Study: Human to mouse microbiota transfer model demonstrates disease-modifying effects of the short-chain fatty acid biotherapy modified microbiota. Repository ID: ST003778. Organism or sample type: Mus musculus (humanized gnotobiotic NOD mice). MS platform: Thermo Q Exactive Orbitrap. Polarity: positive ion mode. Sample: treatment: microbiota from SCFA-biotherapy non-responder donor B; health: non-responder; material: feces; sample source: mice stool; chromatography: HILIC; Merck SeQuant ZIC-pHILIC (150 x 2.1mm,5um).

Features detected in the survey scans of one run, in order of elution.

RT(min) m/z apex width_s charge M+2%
13.86 365.1064 1.8e6 68 - -
13.86 291.1194 1.3e6 28 - -
13.88 253.1110 5.7e6 52 - -
13.88 351.2283 1.7e6 26 - -
13.88 358.1344 1.2e6 25 - -
13.88 268.1182 1.1e6 17 - -
13.89 316.1506 4.8e6 15 1 11
13.89 375.1751 2.7e6 46 - -
13.89 230.1139 1.7e6 18 - -
13.91 217.0690 3.9e6 15 - -
13.91 224.0929 2.6e6 34 - -
13.92 192.0872 5.1e6 15 1 -
13.92 322.1766 4.1e6 17 - -
13.92 274.1881 3.9e6 19 - -
13.92 313.1763 2.8e6 17 - -
13.92 191.1033 2.5e6 15 - -
13.92 294.1059 2.4e6 15 - -
13.92 173.0927 1.6e6 17 - -
13.92 362.1571 1.5e6 29 - -
13.92 325.1391 1.5e6 18 - -
13.94 417.1971 5.3e6 22 - -
13.94 226.0829 2.0e6 17 - -
13.94 308.1540 1.9e6 14 - -
13.94 178.1080 1.9e6 15 - -
13.95 322.1392 1.8e6 15 - -
13.95 205.0692 1.5e6 15 - -
13.95 365.1559 1.2e6 19 - -
13.97 162.1130 1.6e6 15 - -
13.98 307.1020 2.4e6 58 - -
14.00 232.1185 5.7e6 18 - -
14.00 278.0641 4.6e6 25 1 -
14.00 90.0551 3.9e6 14 - -
14.00 258.1334 2.9e6 32 - -
14.00 235.1013 1.5e6 25 - -
14.01 434.2254 2.3e6 21 - -
14.01 314.1235 1.9e6 16 - -
14.01 86.0602 1.5e6 15 - -
14.01 219.6036 1.5e6 18 - -
14.03 218.1031 4.1e6 19 - -
14.03 382.1976 1.7e6 26 - -
14.03 283.1281 1.2e6 21 - -
14.05 246.1818 3.3e6 15 - -
14.05 416.2148 2.9e6 19 - -
14.05 178.0716 2.5e6 28 - -
14.05 420.1614 1.5e6 30 - -
14.05 239.0751 1.4e6 25 - -
14.05 292.1660 1.3e6 5 - -
14.05 220.0611 1.1e6 25 - -
14.06 208.6114 3.6e6 20 - -
14.06 188.0924 1.8e6 35 - -
14.06 380.1833 1.4e6 26 - -
14.06 390.1993 1.3e6 21 - -
14.08 393.1506 3.1e6 19 - -
14.08 130.0978 2.3e6 70 - -
14.08 319.1635 1.9e6 16 - -
14.08 300.1924 1.5e6 23 - -
14.08 217.6166 1.1e6 19 - -
14.09 382.1711 3.2e6 15 - -
14.09 492.2274 1.6e6 10 - -
14.09 460.2042 1.3e6 22 - -
14.11 246.1090 3.7e6 17 - -
14.11 347.1813 2.6e6 18 - -
14.11 261.1450 1.6e6 19 - -
14.12 233.0638 1.3e6 20 - -
14.14 225.1164 2.8e6 41 - -
14.14 223.0929 2.1e6 18 - -
14.14 327.1519 1.9e6 67 - -
14.14 326.1713 1.5e6 16 - -
14.14 335.1453 1.2e6 25 - -
14.14 387.1880 1.2e6 17 - -
14.15 368.1558 4.0e6 25 - -
14.15 209.0928 3.7e6 12 - -
14.15 474.1740 3.6e6 17 1 -
14.15 294.1674 2.2e6 16 - -
14.15 210.0976 1.8e6 24 - -
14.15 227.0645 1.8e6 14 - -
14.15 245.0754 1.1e6 19 - -
14.17 219.1346 4.5e6 18 - -
14.17 416.1549 1.6e6 35 - -
14.18 417.1887 4.0e6 31 - -
14.18 353.1713 2.9e6 15 1 -
14.18 344.1558 2.6e6 47 - -
14.18 276.1929 2.1e6 16 - -
14.18 229.1189 1.5e6 51 - -
14.20 297.1452 5.1e6 18 - -
14.20 277.1038 3.8e6 43 - -
14.21 245.1138 3.2e6 15 - -
14.21 313.1378 2.4e6 19 - -
14.21 406.2195 2.3e6 24 - -
14.21 345.1648 2.0e6 18 - -
14.21 379.1511 1.6e6 18 - -
14.21 426.1996 1.5e6 21 - -
14.23 409.1824 2.8e6 40 - -
14.23 241.1187 2.0e6 22 - -
14.23 317.0967 1.3e6 28 - -
14.26 278.0879 1.4e6 15 - -
14.26 442.1922 1.2e6 17 - -
14.26 338.1584 1.1e6 15 - -
14.27 220.0822 3.6e6 69 - -
14.27 271.1291 3.5e6 31 - -
14.27 233.1137 2.6e6 24 - -
14.27 341.1707 1.9e6 17 - -
14.27 371.1816 1.6e6 36 - -
14.27 386.1931 1.5e6 22 - -
14.29 278.1505 3.9e6 14 - -
14.29 174.0879 3.0e6 16 - -
14.29 379.1841 2.7e6 16 - -
14.29 263.1242 2.5e6 34 - -
14.29 333.1660 2.3e6 31 - -
14.29 190.1192 1.9e6 14 - -
14.29 150.0765 1.9e6 31 - -
14.29 258.2180 1.3e6 19 - -
14.29 133.0321 1.2e6 15 - -
14.29 394.2093 1.2e6 12 - -
14.30 430.1830 1.8e6 24 - -
14.30 285.1571 1.7e6 11 - -
14.30 391.1838 1.4e6 23 - -
14.30 333.1421 1.4e6 25 - -
14.30 337.1608 1.2e6 31 - -
14.30 401.1672 1.1e6 14 - -
14.32 154.0979 1.4e6 25 - -
14.32 150.0588 1.1e6 13 - -
14.33 315.1546 3.1e6 43 - -
14.33 88.0395 1.3e6 12 - -
14.35 228.0509 5.6e6 37 1 -
14.35 398.2043 2.0e6 16 - -
14.35 332.1608 1.2e6 15 - -
14.36 384.2134 4.0e6 25 1 -
14.36 302.1705 3.8e6 17 - -
14.36 273.1084 3.1e6 29 - -
14.36 389.1680 2.4e6 38 - -
14.36 312.1296 1.4e6 45 - -
14.38 466.2310 2.1e6 17 1 -
14.38 247.1293 1.7e6 20 - -
14.39 212.0537 5.3e6 31 - -
14.39 311.1608 2.9e6 17 - -
14.39 365.1827 1.8e6 15 - -
14.39 246.0614 1.5e6 13 - -
14.39 133.0692 1.5e6 15 - -
14.39 218.0665 1.2e6 20 - -
14.41 256.0934 5.8e6 18 - -
14.41 172.0609 4.7e6 18 - -
14.41 330.1042 2.8e6 16 - -
14.41 367.1711 2.7e6 25 - -
14.41 181.0500 2.2e6 18 - -
14.41 359.1575 2.1e6 23 - -
14.41 277.0899 1.6e6 15 - -
14.41 259.0813 1.4e6 16 - -
14.41 323.1459 1.3e6 21 - -
14.41 416.1782 1.1e6 10 - -
14.42 408.1148 1.9e6 16 - -
14.42 432.1731 1.6e6 31 - -
14.42 447.1553 1.4e6 12 - -
14.42 255.0979 1.4e6 22 - -
14.42 300.1307 1.3e6 17 - -
14.44 352.1872 2.1e6 17 - -
14.44 325.1763 1.3e6 18 - -
14.45 159.0768 5.3e6 18 - -
14.45 309.1289 4.3e6 15 1 -
14.45 279.1556 2.0e6 19 - -
14.45 490.2173 1.6e6 9 - -
14.45 277.1498 1.5e6 12 - -
14.45 396.1486 1.2e6 60 - -
14.47 329.1709 3.9e6 19 - -
14.48 268.1035 6.0e6 44 - -
14.48 391.0876 1.7e6 16 - -
14.48 458.2606 1.6e6 11 - -
14.48 349.1604 1.3e6 15 - -
14.50 313.1150 1.8e6 15 - -
14.50 324.1559 1.8e6 15 - -
14.50 329.1335 1.5e6 16 - -
14.50 161.0925 1.4e6 14 - -
14.51 251.1121 5.6e6 14 - -
14.51 125.0762 3.8e6 17 - -
14.51 236.1863 3.0e6 25 - -
14.51 249.1451 2.1e6 14 - -
14.51 202.0716 1.8e6 49 - -
14.51 222.1342 1.6e6 16 - -
14.53 217.1300 6.2e6 15 1 -
14.53 457.2526 4.5e6 11 - -
14.53 355.1865 1.9e6 18 - -
14.53 121.0691 1.6e6 16 - -
14.53 262.0925 1.4e6 22 - -
14.53 406.1943 1.3e6 24 - -
14.55 110.0714 2.9e6 21 - -
14.55 342.1673 1.2e6 18 - -
14.56 560.7123 2.1e6 17 - -
14.56 218.1140 1.5e6 35 - -
14.56 144.0659 1.1e6 40 - -
14.58 421.1457 2.3e6 17 - -
14.58 428.1794 1.4e6 33 - -
14.58 254.1239 1.3e6 30 - -
14.59 253.1193 4.0e6 10 - -
14.59 157.0805 3.8e6 18 - -
14.59 448.1927 2.5e6 20 1 -
14.59 165.0885 1.9e6 20 - -
14.59 228.0984 1.8e6 16 - -
14.59 364.1879 1.7e6 23 - -
14.59 385.1727 1.4e6 15 - -
14.59 473.1764 1.2e6 14 1 -
14.59 293.1714 1.1e6 24 - -
14.61 230.1141 5.3e6 15 - -
14.61 250.0929 2.4e6 54 - -
14.61 412.1824 1.4e6 29 - -
14.62 272.1121 2.9e6 24 - -
14.62 292.1392 2.5e6 18 - -
14.62 178.1080 2.4e6 14 - -
14.62 166.0866 2.4e6 19 - -
14.62 435.1979 1.4e6 42 - -
14.62 561.2138 1.1e6 29 - -
14.64 343.1988 3.0e6 14 - -
14.65 431.1666 2.1e6 19 - -
14.65 385.1244 1.7e6 16 - -
14.65 133.0804 1.4e6 13 - -
14.67 427.1831 4.1e6 21 - -
14.67 208.0723 2.9e6 35 - -
14.67 266.0944 2.8e6 15 - -
14.67 398.1923 2.3e6 15 - -
14.68 344.1979 1.6e6 41 - -
14.68 434.1664 1.6e6 39 - -
14.68 419.1772 1.4e6 42 - -
14.68 194.1030 1.3e6 19 - -
14.70 129.0661 4.4e6 15 - -
14.70 203.1033 3.6e6 17 - -
14.70 216.0983 1.9e6 11 - -
14.70 452.1769 1.3e6 17 - -
14.70 145.0499 1.1e6 17 - -
14.71 180.0872 4.2e6 60 - -
14.71 230.1029 1.7e6 14 - -
14.71 488.1981 1.4e6 28 - -
14.71 505.2280 1.4e6 19 - -
14.73 373.1594 3.8e6 15 1 -
14.73 400.2085 2.1e6 37 - -
14.73 380.1555 1.5e6 55 - -
14.74 236.0771 1.1e6 24 - -
14.76 257.1133 2.7e6 14 - -
14.76 148.0382 2.3e6 7 - -
14.76 411.1697 1.4e6 29 - -
14.77 249.1175 2.4e6 15 - -
14.77 204.1237 1.6e6 22 - -
14.77 282.1568 1.3e6 20 - -
14.79 94.0622 3.0e6 15 - -
14.79 318.1497 2.7e6 15 - -
14.79 529.2630 1.8e6 17 - -
14.79 148.0446 1.4e6 11 - -
14.80 365.2044 3.8e6 20 - -
14.80 302.0990 1.4e6 17 - -
14.80 340.1604 1.2e6 24 - -
14.82 421.1829 1.3e6 6 - -
14.83 256.0819 3.0e6 40 - -
14.83 314.1359 1.6e6 17 - -
14.83 91.0585 1.6e6 14 - -
14.83 120.0447 1.5e6 21 - -
14.83 414.1395 1.3e6 36 - -
14.83 335.1594 1.2e6 17 - -
14.83 336.1570 1.2e6 8 - -
14.83 504.2328 1.1e6 21 - -
14.85 267.0983 6.3e6 19 - -
14.85 331.1264 3.5e6 15 - -
14.85 148.0724 2.9e6 5 - -
14.85 272.0885 2.5e6 28 - -
14.85 292.0858 1.9e6 18 - -
14.85 398.1658 1.4e6 15 - -
14.85 192.0249 1.1e6 20 - -
14.85 448.2015 1.1e6 6 - -
14.86 410.1663 5.6e6 35 - -
14.86 298.1768 2.6e6 42 - -
14.86 247.0930 2.5e6 14 - -
14.86 287.1362 2.4e6 15 - -
14.86 362.1560 1.8e6 21 - -
14.86 324.1558 1.8e6 13 - -
14.86 403.1351 1.4e6 23 - -
14.86 420.1991 1.3e6 10 - -
14.86 300.1196 1.3e6 21 - -
14.88 259.1405 4.1e6 18 - -
14.88 316.1873 2.3e6 20 - -
14.88 367.2235 2.1e6 15 - -
14.88 254.1505 1.6e6 20 - -
14.88 227.0346 1.3e6 15 - -
14.88 349.2127 1.3e6 17 - -
14.89 226.0828 3.8e6 25 - -
14.89 154.0747 3.7e6 15 - -
14.89 172.0610 3.3e6 17 - -
14.89 112.0507 2.0e6 17 - -
14.89 391.1835 2.0e6 15 - -
14.89 486.1824 1.8e6 35 - -
14.89 319.1502 1.7e6 25 - -
14.89 361.1722 1.7e6 12 - -
14.89 454.2146 1.3e6 25 - -
14.89 419.2035 1.3e6 17 - -
14.89 186.0879 1.2e6 13 - -
14.89 187.0720 1.2e6 11 - -
14.89 270.0971 1.1e6 27 - -
14.91 337.1611 4.2e6 22 - -
14.91 256.1186 4.1e6 21 - -
14.91 170.0428 3.6e6 15 - -
14.91 447.1729 3.2e6 24 - -
14.91 230.0955 2.9e6 14 - -
14.91 149.0581 2.2e6 14 - -
14.92 227.1396 5.4e6 24 1 -
14.92 310.1137 4.9e6 42 1 -
14.92 201.0876 1.6e6 17 - -
14.92 132.1022 1.5e6 15 - -
14.92 148.0129 1.1e6 17 - -
14.94 345.1654 1.6e6 23 - -
14.95 219.0980 3.8e6 32 - -
14.95 225.1160 1.7e6 16 - -
14.97 277.1229 6.0e6 19 - -
14.97 271.1049 1.9e6 17 - -
14.97 244.1662 1.5e6 25 - -
14.97 432.2104 1.2e6 27 - -
14.98 288.0758 2.8e6 79 - -
14.98 302.1457 2.2e6 7 - -
14.98 259.0929 1.9e6 22 - -
14.98 158.0452 1.6e6 23 - -
15.00 190.1192 6.2e6 15 1 -
15.00 160.1084 2.7e6 14 - -
15.00 158.0817 1.3e6 20 - -
15.00 101.0711 1.2e6 10 - -
15.01 188.0560 3.8e6 14 - -
15.01 434.2143 2.8e6 28 - -
15.01 228.0510 2.2e6 18 - -
15.01 147.0894 1.3e6 14 - -
15.03 206.0455 6.0e6 16 1 -
15.03 136.0640 3.4e6 15 - -
15.03 466.2315 2.2e6 16 - -
15.03 287.0881 1.6e6 16 - -
15.03 506.2095 1.1e6 15 - -
15.05 404.1553 5.4e6 16 1 -
15.05 240.1348 4.9e6 18 1 -
15.05 453.2089 3.9e6 50 - -
15.05 236.1246 3.2e6 16 - -
15.05 373.1736 2.9e6 17 - -
15.05 421.1918 1.8e6 18 - -
15.05 394.1911 1.6e6 13 - -
15.06 432.2462 2.5e6 23 - -
15.06 288.1203 2.3e6 21 - -
15.06 169.0589 2.1e6 13 - -
15.06 332.1823 1.7e6 20 - -
15.06 242.0667 1.7e6 18 - -
15.06 246.0613 1.6e6 15 - -
15.06 264.0485 1.5e6 15 - -
15.06 225.0595 1.3e6 18 - -
15.08 458.2657 4.0e6 32 - -
15.08 231.1091 3.2e6 16 - -
15.08 285.1437 2.1e6 13 - -
15.08 293.1346 2.0e6 18 - -
15.08 416.2147 1.9e6 26 - -
15.08 283.1289 1.7e6 15 - -
15.08 406.1326 1.2e6 13 - -
15.08 333.1790 1.2e6 13 - -
15.09 403.1825 1.5e6 34 - -
15.11 286.1272 1.4e6 32 - -
15.12 319.1632 1.2e6 23 - -
15.14 282.1076 1.9e6 26 - -
15.14 309.1382 1.6e6 14 - -
15.14 249.1082 1.5e6 16 - -
15.15 312.0833 3.7e6 15 - -
15.15 264.1085 3.6e6 14 - -
15.15 334.1607 2.5e6 29 1 -
15.15 398.2028 2.1e6 16 - -
15.15 359.1816 1.4e6 18 - -
15.15 448.2042 1.3e6 18 - -
15.15 256.6217 1.3e6 19 - -
15.15 296.1610 1.3e6 9 - -
15.15 375.1767 1.1e6 24 - -
15.17 533.2936 1.9e6 19 - -
15.17 459.2693 1.5e6 19 - -
15.18 335.0643 3.4e6 19 - -
15.21 384.1507 2.9e6 40 - -
15.21 387.1768 1.3e6 40 - -
15.23 481.2148 4.7e6 17 1 -
15.23 245.1137 2.8e6 16 - -
15.23 139.0556 2.1e6 8 - -
15.23 381.1875 1.9e6 34 - -
15.23 371.2293 1.2e6 15 - -
15.24 376.1839 4.6e6 15 1 -
15.24 173.0214 2.6e6 10 - -
15.24 116.0345 2.3e6 15 - -
15.24 362.1925 1.9e6 16 - -
15.24 192.0873 1.3e6 24 - -
15.26 88.0395 1.6e6 13 - -
15.27 336.0484 5.0e6 15 - -
15.27 323.1323 2.5e6 15 - -
15.27 130.1593 1.8e6 38 - -
15.27 174.0878 1.8e6 29 - -
15.27 123.0556 1.1e6 20 - -
15.29 134.0815 3.3e6 15 - -
15.29 331.1260 3.0e6 19 - -
15.29 116.0707 2.8e6 29 - -
15.29 401.1924 1.3e6 5 - -
15.29 506.2094 1.2e6 10 - -
15.29 248.0591 1.1e6 23 - -
15.30 247.1446 1.3e6 9 - -
15.32 266.0868 5.2e6 15 - -
15.33 119.0835 2.4e6 15 - -
15.33 501.2299 1.9e6 15 - -
15.33 339.1068 1.8e6 20 - -
15.33 386.2036 1.5e6 15 - -
15.33 234.1088 1.1e6 17 - -
